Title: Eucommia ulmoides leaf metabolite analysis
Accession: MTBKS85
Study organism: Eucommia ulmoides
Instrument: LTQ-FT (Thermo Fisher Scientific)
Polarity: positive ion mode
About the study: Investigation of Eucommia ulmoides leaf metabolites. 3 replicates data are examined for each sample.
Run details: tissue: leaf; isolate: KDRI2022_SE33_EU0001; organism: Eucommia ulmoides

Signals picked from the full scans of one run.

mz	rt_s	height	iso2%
743.241	1463	6.3e4	-
308.001	1463	5.7e4	-
376.029	1463	5.3e4	-
235.177	1463	5.2e4	-
867.165	1463	4.4e4	23
581.135	1463	4.3e4	-
591.183	1463	3.7e4	-
378.025	1463	3.4e4	-
1089.235	1463	3.0e4	-
1137.328	1463	2.9e4	-
379.039	1463	2.4e4	-
1023.398	1463	2.1e4	-
963.378	1463	2.0e4	-
1086.279	1463	2.0e4	-
404.087	1463	1.8e4	-
743.204	1463	1.7e4	-
394.589	1463	1.6e4	-
743.227	1463	1.5e4	-
1238.336	1463	1.4e4	-
236.184	1463	1.4e4	-
867.198	1464	4.9e4	12
778.263	1464	4.2e4	-
761.212	1464	3.4e4	-
778.237	1466	3.2e4	-
761.236	1466	2.8e4	-
783.218	1466	2.8e4	-
581.187	1466	1.5e4	-
577.150	1466	1.5e4	-
889.197	1466	1.4e4	-
810.416	1468	7.8e4	-
380.032	1468	4.9e4	-
309.998	1468	4.6e4	-
783.192	1468	2.6e4	-
307.994	1468	1.3e4	-
595.145	1472	4.6e4	-
779.238	1472	4.2e4	-
421.190	1472	3.8e4	-
1155.278	1472	3.5e4	-
827.296	1472	3.3e4	-
822.341	1472	3.2e4	-
